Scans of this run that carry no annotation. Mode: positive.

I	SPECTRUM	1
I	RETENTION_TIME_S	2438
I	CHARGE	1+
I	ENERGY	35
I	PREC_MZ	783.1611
mz	I(rel)
535.078	999
287.118	261
517.109	67
329.090	52
577.140	42
765.072	36
559.058	29
449.152	21
747.085	17
395.185	12

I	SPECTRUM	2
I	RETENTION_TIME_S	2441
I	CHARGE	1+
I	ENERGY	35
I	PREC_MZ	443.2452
mz	I(rel)
205.050	999
297.276	531
425.374	382
146.988	160
221.082	63
279.184	57
277.236	30
323.137	17
157.138	14
207.180	13

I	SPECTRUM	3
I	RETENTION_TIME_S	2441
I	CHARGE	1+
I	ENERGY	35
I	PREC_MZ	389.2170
mz	I(rel)
371.227	999
357.070	590
343.169	388
230.944	194
331.298	112
220.873	99
170.068	97
345.182	88
361.257	85
244.997	84
273.033	78
145.982	71
227.239	67
186.959	64
329.394	57
145.173	54
173.066	51
267.102	51
353.427	51
326.002	49
327.330	47
183.131	40

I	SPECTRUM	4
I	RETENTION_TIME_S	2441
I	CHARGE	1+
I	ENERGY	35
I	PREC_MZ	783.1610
mz	I(rel)
535.056	999
287.069	277
517.188	75
329.133	53
577.103	39
765.095	36
559.129	28
747.140	20
449.205	17
353.186	12
395.205	11

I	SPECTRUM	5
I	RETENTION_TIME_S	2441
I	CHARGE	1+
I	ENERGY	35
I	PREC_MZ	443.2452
mz	I(rel)
205.074	999
206.054	575
426.309	479
298.316	469
297.192	412
146.971	162
425.226	120
147.979	78
221.137	63
279.223	40
222.211	39
280.195	37
278.260	29
277.133	27
207.223	17
157.089	16
324.199	14
323.215	11
322.359	11
208.229	10

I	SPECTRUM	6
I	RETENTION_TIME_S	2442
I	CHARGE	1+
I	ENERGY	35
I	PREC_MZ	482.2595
mz	I(rel)
171.043	999
464.170	939
446.535	370
267.107	344
333.029	299
445.439	295
153.022	283
459.690	227
424.228	222
301.993	216
342.055	137
303.215	136
319.687	132
465.178	131
425.421	120
438.660	117
443.022	114
418.278	111
447.259	104
228.943	101
312.234	99
360.281	95

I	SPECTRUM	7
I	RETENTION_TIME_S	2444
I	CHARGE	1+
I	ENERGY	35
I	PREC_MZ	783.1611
mz	I(rel)
535.070	999
287.075	290
517.203	61
329.144	49
577.106	44
765.063	43
559.189	24
449.184	20
747.078	17
395.167	12

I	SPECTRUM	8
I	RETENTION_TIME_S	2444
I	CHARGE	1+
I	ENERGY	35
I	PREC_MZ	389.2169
mz	I(rel)
371.161	999
357.149	760
209.110	499
329.197	361
285.055	184
353.268	176
358.819	154
230.947	112
379.929	108
250.970	90
361.410	80
191.179	79
342.988	76
311.132	72
287.065	62
331.384	61
173.158	61
262.742	58
317.384	58
374.069	55
222.901	51
248.125	51

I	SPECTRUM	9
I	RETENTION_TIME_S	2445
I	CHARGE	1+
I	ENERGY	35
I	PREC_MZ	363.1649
mz	I(rel)
345.170	999
183.062	407
317.182	259
335.196	135
305.218	81
299.256	59
349.392	59
327.172	58
193.156	54
273.210	36
319.304	34
136.994	33
319.949	27
301.824	26
309.161	21
261.141	18
313.050	18
175.073	11
277.057	11
302.928	11
320.886	11

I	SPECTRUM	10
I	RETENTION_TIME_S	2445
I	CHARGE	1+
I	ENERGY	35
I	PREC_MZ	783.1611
mz	I(rel)
536.200	999
535.217	563
287.107	257
287.998	166
518.129	123
766.043	116
329.016	73
560.170	62
330.102	61
578.076	58
517.043	47
748.126	41
577.106	26
500.198	24
450.135	22
559.118	19
449.117	17
499.256	14
354.162	14
396.208	13

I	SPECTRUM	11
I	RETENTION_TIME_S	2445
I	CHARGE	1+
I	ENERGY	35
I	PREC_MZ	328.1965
mz	I(rel)
311.049	999
264.906	31

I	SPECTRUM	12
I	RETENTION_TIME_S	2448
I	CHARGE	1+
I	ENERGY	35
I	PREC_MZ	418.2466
mz	I(rel)
365.140	999
382.725	87
400.606	11

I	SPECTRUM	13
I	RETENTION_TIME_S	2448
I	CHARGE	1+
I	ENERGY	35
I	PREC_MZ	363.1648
mz	I(rel)
345.173	999
182.958	299
200.813	134
327.120	68
154.952	61
317.081	51
335.260	21
192.977	20
230.992	16
181.163	16
219.218	12

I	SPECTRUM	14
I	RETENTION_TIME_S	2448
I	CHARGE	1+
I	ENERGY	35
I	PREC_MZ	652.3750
mz	I(rel)
473.150	999
385.220	31
429.277	25
265.127	20
221.135	20
309.093	19
353.156	16
234.955	12
367.016	11
454.943	11
341.181	10

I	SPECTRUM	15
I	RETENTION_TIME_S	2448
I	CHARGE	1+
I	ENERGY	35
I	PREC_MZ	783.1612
mz	I(rel)
536.125	999
535.250	539
287.091	283
288.057	255
518.213	121
766.044	116
329.151	80
330.225	76
578.104	76
560.184	59
517.119	54
748.059	33
396.012	27
499.990	26
730.146	24
559.492	22
576.966	18
395.224	15
450.062	15
626.239	13
449.271	13
353.099	13

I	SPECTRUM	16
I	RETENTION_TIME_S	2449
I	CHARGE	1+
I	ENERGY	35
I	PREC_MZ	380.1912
mz	I(rel)
362.091	999
338.318	643
320.071	442
364.293	226
353.431	134
318.285	129
276.322	110
299.224	99
147.173	92
301.951	81
215.933	71
314.376	65
337.392	60
211.933	60
344.109	48

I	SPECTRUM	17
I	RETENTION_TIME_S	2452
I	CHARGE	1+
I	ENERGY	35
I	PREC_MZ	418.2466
mz	I(rel)
365.041	999
382.711	72
381.823	19

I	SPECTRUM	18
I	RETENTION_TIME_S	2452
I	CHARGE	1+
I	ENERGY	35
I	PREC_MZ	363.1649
mz	I(rel)
345.174	999
183.000	313
200.853	204
165.024	58
327.211	46
275.083	30
348.272	28
349.273	28
291.073	19
335.089	17
221.079	16
253.089	16
303.319	14
318.133	14
231.060	13
265.095	13
203.154	12
213.216	11
273.307	10

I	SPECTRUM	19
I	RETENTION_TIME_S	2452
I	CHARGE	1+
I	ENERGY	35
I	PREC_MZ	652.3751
mz	I(rel)
473.157	999
429.170	31
385.199	26
309.038	23
264.995	19
353.087	14
366.963	12
234.940	12
455.139	11
221.098	11
323.001	11
341.208	10

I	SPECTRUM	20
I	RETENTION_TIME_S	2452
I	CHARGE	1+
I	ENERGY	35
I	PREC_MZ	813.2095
mz	I(rel)
681.096	999
433.143	880
271.097	732
595.111	110
727.203	106
519.077	84
637.092	79
781.328	78
651.157	77
565.057	57
795.073	40
663.140	33
780.429	31
769.120	23
475.119	15
726.528	15
763.247	10

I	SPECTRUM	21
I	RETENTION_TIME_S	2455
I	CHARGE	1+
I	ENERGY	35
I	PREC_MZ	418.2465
mz	I(rel)
365.062	999
382.755	79
381.764	12

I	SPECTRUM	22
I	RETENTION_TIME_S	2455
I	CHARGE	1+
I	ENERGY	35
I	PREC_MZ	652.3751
mz	I(rel)
473.143	999
385.267	23
265.090	22
429.236	22
221.007	19
353.190	17
309.099	15
367.022	12

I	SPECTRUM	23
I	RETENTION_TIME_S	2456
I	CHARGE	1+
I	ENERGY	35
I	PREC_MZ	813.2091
mz	I(rel)
681.203	999
433.052	954
271.076	770
595.048	130
727.021	115
519.202	102
565.189	97
637.239	72
651.207	65
795.143	37
663.176	32
769.101	28
781.329	27
475.119	20
547.191	11
501.183	10

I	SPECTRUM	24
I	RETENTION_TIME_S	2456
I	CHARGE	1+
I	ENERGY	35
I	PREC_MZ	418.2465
mz	I(rel)
366.159	999
365.336	203
383.331	88
383.976	41
401.267	34

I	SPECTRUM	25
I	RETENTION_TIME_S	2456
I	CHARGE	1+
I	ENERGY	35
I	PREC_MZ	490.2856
mz	I(rel)
473.134	999
455.095	59
279.091	15
367.255	13
235.116	13
323.220	11

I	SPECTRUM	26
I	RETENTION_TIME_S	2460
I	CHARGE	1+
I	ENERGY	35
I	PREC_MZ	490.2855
mz	I(rel)
473.146	999
455.149	68
367.042	19
323.157	15
279.031	15
427.144	11

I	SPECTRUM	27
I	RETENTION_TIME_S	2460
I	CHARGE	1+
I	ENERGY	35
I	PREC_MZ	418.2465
mz	I(rel)
366.117	999
365.228	196
383.008	80
383.921	65
387.407	13
375.266	13
402.132	12
257.205	11

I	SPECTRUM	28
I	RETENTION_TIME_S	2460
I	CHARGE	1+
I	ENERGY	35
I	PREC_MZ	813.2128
mz	I(rel)
681.198	999
433.088	979
271.057	779
565.150	701
595.168	128
317.130	124
727.132	123
519.181	90
651.230	80
637.229	70
547.149	55
795.118	51
607.058	44
359.190	35
663.217	30
479.062	19
589.247	17
769.137	17
777.008	17
475.162	16
781.274	15
313.131	11

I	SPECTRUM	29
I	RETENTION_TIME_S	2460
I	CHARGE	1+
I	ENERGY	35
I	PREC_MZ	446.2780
mz	I(rel)
365.145	999
147.023	59
234.873	34
191.054	21
387.237	11

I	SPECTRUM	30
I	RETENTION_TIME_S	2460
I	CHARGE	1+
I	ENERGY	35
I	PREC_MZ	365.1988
mz	I(rel)
146.939	999
234.980	321
191.024	248
189.096	148
145.067	118
347.080	99
277.097	87
233.122	59
321.108	47
279.005	34
337.215	20
303.087	14
305.315	14
249.185	14
307.300	13

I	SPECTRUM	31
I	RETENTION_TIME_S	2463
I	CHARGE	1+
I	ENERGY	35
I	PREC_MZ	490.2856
mz	I(rel)
473.192	999
455.076	66
367.140	16
279.034	14
235.014	13

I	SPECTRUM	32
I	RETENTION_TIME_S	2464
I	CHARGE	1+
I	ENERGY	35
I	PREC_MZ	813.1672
mz	I(rel)
565.035	999
681.211	256
433.111	245
271.044	201
317.143	170
547.179	72
795.084	55
727.132	46
607.177	45
359.067	45
519.130	32
589.182	28
595.200	27
651.084	23
479.176	22
637.076	21
776.934	17
663.108	10

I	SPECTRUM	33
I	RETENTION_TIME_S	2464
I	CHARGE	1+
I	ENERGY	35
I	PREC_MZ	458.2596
mz	I(rel)
279.108	999
133.020	20
440.243	13
221.116	11
172.876	10

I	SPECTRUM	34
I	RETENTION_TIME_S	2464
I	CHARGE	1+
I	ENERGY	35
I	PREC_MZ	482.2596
mz	I(rel)
464.257	999
465.039	323
473.084	169
170.938	109
436.092	107
446.207	92
436.970	61
457.971	59
319.652	54
352.057	48
445.167	47
452.155	46
242.133	40
351.104	40
428.064	35
466.751	35
346.065	33
303.167	31
344.101	29
401.435	28
152.925	27
139.024	27

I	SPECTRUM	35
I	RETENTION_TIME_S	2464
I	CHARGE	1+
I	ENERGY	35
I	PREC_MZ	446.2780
mz	I(rel)
365.147	999
146.919	65
234.898	38
428.981	24
253.144	17
191.023	13

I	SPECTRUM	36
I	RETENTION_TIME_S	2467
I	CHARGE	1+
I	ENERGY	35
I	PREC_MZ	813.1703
mz	I(rel)
565.069	999
317.131	163
433.085	78
547.113	68
681.115	67
271.128	59
795.215	50
359.162	46
607.096	45
589.157	29
479.123	23
777.025	18
727.027	13
529.179	12
651.123	11
519.279	11
425.254	10

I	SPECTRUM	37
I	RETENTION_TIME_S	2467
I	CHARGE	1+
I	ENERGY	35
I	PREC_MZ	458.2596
mz	I(rel)
279.103	999
133.043	23
177.005	14

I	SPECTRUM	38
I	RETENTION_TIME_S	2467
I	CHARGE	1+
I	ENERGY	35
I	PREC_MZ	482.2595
mz	I(rel)
464.954	999
464.042	929
446.344	314
428.201	188
450.920	178
454.174	167
451.652	154
332.779	120
473.361	118
283.280	106
319.998	96
440.139	96
351.200	95
303.236	89
428.958	87
382.256	87
378.185	85
410.200	83
429.718	81
460.004	79
237.955	73
422.462	72

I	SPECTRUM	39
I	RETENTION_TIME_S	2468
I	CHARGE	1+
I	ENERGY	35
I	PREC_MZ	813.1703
mz	I(rel)
566.112	999
565.140	421
682.156	231
317.102	152
433.125	150
434.136	144
271.135	125
318.215	110
796.209	105
272.123	91
548.298	91
681.128	88
608.152	82
547.410	71
359.181	67
360.319	53
590.275	46
589.484	35
778.183	34
607.088	32
795.245	31
728.111	31

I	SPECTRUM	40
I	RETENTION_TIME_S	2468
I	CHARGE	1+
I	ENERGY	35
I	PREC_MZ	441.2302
mz	I(rel)
204.997	999
295.171	763
423.246	356
277.169	170
147.018	147
219.077	65
321.180	44
223.031	26
175.074	14

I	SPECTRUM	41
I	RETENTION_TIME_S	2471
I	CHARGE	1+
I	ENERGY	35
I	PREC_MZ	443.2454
mz	I(rel)
205.019	999
425.208	415
297.339	288
147.061	148
221.188	43
296.185	40
279.267	39
206.079	28
277.211	24
295.160	16
207.140	16
157.066	13
321.305	13

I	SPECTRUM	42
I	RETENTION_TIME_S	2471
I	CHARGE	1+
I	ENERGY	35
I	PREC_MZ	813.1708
mz	I(rel)
565.046	999
317.132	201
547.121	79
794.977	68
359.175	55
433.107	51
607.031	50
681.113	46
271.160	33
589.116	28
479.087	24
777.042	18
651.186	12
529.250	11

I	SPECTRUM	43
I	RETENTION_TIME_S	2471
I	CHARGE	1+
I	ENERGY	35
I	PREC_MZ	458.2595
mz	I(rel)
279.099	999
132.974	26

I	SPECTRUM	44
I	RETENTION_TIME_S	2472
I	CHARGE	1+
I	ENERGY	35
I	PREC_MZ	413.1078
mz	I(rel)
395.082	999
335.314	249
352.293	215
336.924	188
178.875	172
311.130	156
398.279	143
323.193	137
394.078	119
367.295	114
167.127	113
369.993	83
393.091	78
383.404	74
173.087	70
399.220	65
378.363	61
338.419	60
185.150	56
307.226	56
131.017	52
249.189	52

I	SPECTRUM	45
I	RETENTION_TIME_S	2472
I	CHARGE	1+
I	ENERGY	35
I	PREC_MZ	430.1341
mz	I(rel)
395.065	999
412.722	744
411.321	121
376.977	76
208.971	60
383.800	48
340.839	37
367.210	27
338.405	26
263.215	25
402.080	25
303.167	24
233.140	21
325.193	21
283.198	21
385.171	18
267.794	18
249.067	17
393.378	14
199.052	14
269.946	14
271.278	14

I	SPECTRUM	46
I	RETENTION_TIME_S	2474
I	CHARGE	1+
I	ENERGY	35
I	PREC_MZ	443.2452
mz	I(rel)
205.099	999
425.273	377
297.195	299
147.061	141
279.213	48
221.177	42
277.205	20
323.222	15
207.089	13
157.029	11
321.356	11

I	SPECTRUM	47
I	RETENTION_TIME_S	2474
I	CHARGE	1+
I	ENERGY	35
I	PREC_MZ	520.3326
mz	I(rel)
503.185	999
415.309	20
485.130	13
309.039	13
177.146	12
459.352	12
397.080	11
353.185	11

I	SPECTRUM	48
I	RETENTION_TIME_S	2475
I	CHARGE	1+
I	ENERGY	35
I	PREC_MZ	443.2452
mz	I(rel)
205.051	999
206.101	641
426.305	451
297.211	270
298.290	269
146.936	158
425.413	127
148.030	66
221.116	42
279.183	30
222.170	29
280.277	29
278.285	23
277.224	16
207.157	12
324.283	12
322.270	10
321.182	10

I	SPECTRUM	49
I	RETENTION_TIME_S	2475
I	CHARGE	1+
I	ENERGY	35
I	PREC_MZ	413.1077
mz	I(rel)
395.302	999
213.120	123
396.328	110
370.215	108
353.122	93
368.950	80
275.006	76
205.166	71
326.340	52
366.312	52
325.322	49
243.133	49
340.289	46
394.191	40
358.898	36
239.849	34
309.226	33
209.172	33
363.182	33
165.012	30
232.976	30

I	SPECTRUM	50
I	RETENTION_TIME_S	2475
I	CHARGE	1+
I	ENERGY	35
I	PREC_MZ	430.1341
mz	I(rel)
394.949	999
412.736	473
377.037	130
411.686	61
190.920	44
385.337	36
247.960	30
359.051	28
285.244	27
303.305	25
410.730	24
407.123	23
335.256	23
249.117	23
305.110	23
399.107	22
388.465	20
383.107	19
381.436	15
283.139	15
229.288	12

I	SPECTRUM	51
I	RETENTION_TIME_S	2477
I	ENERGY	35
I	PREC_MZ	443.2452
mz	I(rel)
205.043	999
425.256	362
297.185	323
146.993	159
221.155	46
279.169	45
277.224	20
206.123	13
323.241	12
207.190	11
321.236	10

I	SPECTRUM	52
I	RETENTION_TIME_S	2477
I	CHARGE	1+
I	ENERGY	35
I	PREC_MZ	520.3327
mz	I(rel)
503.205	999
415.355	19
397.157	15
459.327	15
309.084	15
485.211	11
220.937	11
265.053	11
177.007	11
353.073	10

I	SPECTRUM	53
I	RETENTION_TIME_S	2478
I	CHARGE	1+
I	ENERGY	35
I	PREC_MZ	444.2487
mz	I(rel)
205.023	999
206.043	313
297.226	266
426.307	249
425.263	235
146.962	158
298.328	122
221.125	46
147.970	34
279.178	32
277.247	23
280.282	22
222.097	15
207.161	13
321.238	11
323.208	11

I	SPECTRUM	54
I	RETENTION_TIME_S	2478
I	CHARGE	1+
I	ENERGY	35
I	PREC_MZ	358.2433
mz	I(rel)
341.123	999

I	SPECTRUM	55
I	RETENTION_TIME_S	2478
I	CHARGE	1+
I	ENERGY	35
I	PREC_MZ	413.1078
mz	I(rel)
395.251	999
272.209	108
365.342	106
371.373	78
293.346	75
289.192	75
310.272	54
377.267	51
292.365	45
356.956	45
225.222	43
383.262	43
179.149	43
398.144	37
329.063	35
341.358	34
155.080	32
385.060	32
139.041	29
251.175	26
249.204	26

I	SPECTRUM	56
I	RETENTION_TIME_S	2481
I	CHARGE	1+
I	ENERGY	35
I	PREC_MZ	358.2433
mz	I(rel)
341.146	999

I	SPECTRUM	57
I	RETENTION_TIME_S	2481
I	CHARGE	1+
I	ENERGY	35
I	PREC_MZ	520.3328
mz	I(rel)
503.213	999
459.248	15
309.086	15
177.037	12
397.279	12
415.273	12
485.133	11

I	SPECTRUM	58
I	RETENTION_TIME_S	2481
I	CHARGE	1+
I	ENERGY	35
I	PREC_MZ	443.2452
mz	I(rel)
205.064	999
206.099	298
297.213	284
425.323	244
426.289	224
146.963	147
298.217	120
221.136	42
148.019	38
279.256	34
280.302	21
277.240	19
222.143	15
323.213	12
207.094	11

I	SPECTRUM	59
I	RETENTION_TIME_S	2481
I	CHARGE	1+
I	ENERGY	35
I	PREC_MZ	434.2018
mz	I(rel)
295.003	999
285.026	850
254.761	727
258.806	678
218.976	237
189.049	231
201.010	207
416.237	201
133.030	141
302.024	130
150.040	118
171.162	113
162.826	102
258.178	92
240.973	87
144.922	86
206.960	73
276.905	66
417.039	50
223.018	44
147.054	34
126.998	34

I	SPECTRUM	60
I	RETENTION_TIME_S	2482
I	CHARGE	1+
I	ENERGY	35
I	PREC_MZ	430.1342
mz	I(rel)
394.998	999
412.874	450
411.461	225
377.294	98
267.227	72
399.316	56
145.091	54
357.971	50
260.947	48
171.048	42
323.020	39
340.948	36
366.235	33
253.067	29
367.399	27
173.126	25
269.199	23
392.798	19
233.262	17
231.044	15

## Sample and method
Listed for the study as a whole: Petroselinum crispum, blank sample
MS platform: LTQ-FT (Thermo Fisher Scientific)
Run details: cultivar: Paramount; organism: Petroselinum crispum; tissue: shoot; treatment: greenhouse grown, 15N labeled
Project: LC-MS analysis of parsley
Accession: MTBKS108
